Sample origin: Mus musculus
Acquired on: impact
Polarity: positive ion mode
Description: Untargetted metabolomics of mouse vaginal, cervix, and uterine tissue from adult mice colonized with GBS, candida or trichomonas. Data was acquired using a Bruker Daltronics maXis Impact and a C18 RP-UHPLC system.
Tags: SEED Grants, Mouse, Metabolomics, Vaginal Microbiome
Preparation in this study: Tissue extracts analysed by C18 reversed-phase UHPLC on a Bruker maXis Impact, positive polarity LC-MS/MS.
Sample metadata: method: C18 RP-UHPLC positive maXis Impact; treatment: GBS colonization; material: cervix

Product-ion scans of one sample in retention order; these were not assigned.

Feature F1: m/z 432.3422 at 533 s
90.9749	5
120.0793	100
121.0813	10
158.9624	6
166.0851	41
167.0888	7
311.2886	24
312.2940	6
331.2195	5
339.2178	5

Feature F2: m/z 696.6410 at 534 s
184.0708	4
311.2913	100
312.2939	22
696.6398	30

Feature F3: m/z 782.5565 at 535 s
86.0953	10
146.9803	93
184.0715	100
577.5114	31
578.5150	12
599.4929	46
600.4957	21
723.4838	50
724.4879	24
782.5565	76

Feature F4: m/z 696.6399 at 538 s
311.2904	100
312.2939	19
313.2979	4
505.3325	3
693.4415	10
693.5145	7
694.4477	6
694.5155	4
696.6369	24

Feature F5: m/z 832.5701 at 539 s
86.0951	14
146.9803	82
184.0715	36
649.5076	73
650.5105	38
651.5217	26
773.4991	62
774.5013	30
775.5098	24
832.5714	100

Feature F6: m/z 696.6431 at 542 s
311.2901	100
312.2941	25
313.3008	3
693.4460	6
693.7775	5
694.1115	3
694.4447	3
696.6396	30

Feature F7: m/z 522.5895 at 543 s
520.5701	4
522.5898	100

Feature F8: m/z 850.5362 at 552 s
86.0956	8
146.9797	34
577.5070	13
599.4901	21
600.4937	8
723.4783	31
724.4849	20
782.5535	100
783.5573	58
784.5585	11

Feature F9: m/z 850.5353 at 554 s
146.9800	33
184.0708	6
577.5083	9
599.4901	23
600.4962	10
723.4799	38
724.4819	18
782.5520	100
783.5544	52
784.5596	12

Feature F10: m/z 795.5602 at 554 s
146.9792	18
184.0706	100
625.5065	5
723.4794	5
733.5019	7
734.5002	6
782.5521	13
783.5568	7
792.5711	9
793.5731	5

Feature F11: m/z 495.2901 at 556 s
90.9705	11
158.9620	16
226.9464	16
427.3030	7
492.5448	18
495.2905	100

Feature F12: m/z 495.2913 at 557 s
158.9623	15
427.3122	8
492.5301	8
495.2876	100

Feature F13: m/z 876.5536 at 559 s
146.9795	21
603.5223	9
625.5057	21
626.5064	8
749.4918	27
750.4985	14
808.5679	100
809.5670	53
810.5766	18
874.5741	15

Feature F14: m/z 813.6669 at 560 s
146.9790	10
184.0704	100
185.0734	5
627.5135	5
751.5034	6
810.5787	12
811.5825	5

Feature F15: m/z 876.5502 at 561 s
146.9798	27
603.5208	10
625.5051	21
626.5086	8
749.4941	31
750.4960	16
808.5668	100
809.5696	52
810.5778	16
874.5764	25

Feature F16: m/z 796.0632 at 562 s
146.9788	25
184.0698	100
599.4879	7
625.5079	6
723.4768	8
733.5034	6
735.5063	6
749.4979	8
782.5504	15
792.5687	6

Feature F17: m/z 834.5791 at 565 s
146.9792	100
184.0699	69
649.5020	43
651.5163	47
652.5201	23
773.4907	34
775.5083	37
776.5742	24
832.5637	60
834.5798	64

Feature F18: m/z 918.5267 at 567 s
86.0951	7
146.9791	26
577.5004	5
599.4874	17
600.4890	5
723.4764	25
724.4814	9
782.5485	100
783.5500	52
784.5500	13

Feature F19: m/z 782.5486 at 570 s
86.0947	8
146.9789	62
184.0696	100
577.5049	20
578.5099	9
599.4871	32
600.4902	13
723.4764	33
724.4795	15
782.5486	52

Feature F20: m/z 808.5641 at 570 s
146.9788	84
184.0696	74
603.5201	26
604.5238	12
625.5020	59
626.5043	26
749.4913	60
750.4945	30
751.5010	11
808.5635	100

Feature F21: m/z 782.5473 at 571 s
86.0948	7
146.9787	66
184.0694	100
577.5050	20
578.5082	9
599.4860	33
600.4896	14
723.4750	33
724.4788	16
782.5480	54

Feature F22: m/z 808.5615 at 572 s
146.9785	84
184.0695	60
603.5190	24
604.5231	11
625.5015	53
626.5038	24
749.4900	57
750.4937	29
751.4981	9
808.5627	100

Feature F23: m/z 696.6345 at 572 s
184.0692	3
311.2875	100
312.2901	21
313.2936	3
696.6334	30

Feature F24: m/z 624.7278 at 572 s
477.9800	5
539.9902	10
558.0007	5
622.0132	100
623.0173	15
624.7330	5

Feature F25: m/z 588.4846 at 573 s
518.3069	2
570.4688	3
586.0405	1
588.4821	100

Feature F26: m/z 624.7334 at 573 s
477.9771	6
539.9943	10
622.0128	100
623.0165	17
624.7354	7

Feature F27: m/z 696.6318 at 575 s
311.2877	100
312.2910	24
696.6318	25

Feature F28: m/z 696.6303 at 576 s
311.2874	100
312.2913	22
696.6311	29

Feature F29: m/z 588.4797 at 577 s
250.1741	2
322.8536	2
518.3090	3
588.4823	100

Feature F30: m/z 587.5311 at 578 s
518.3093	4
587.5344	100
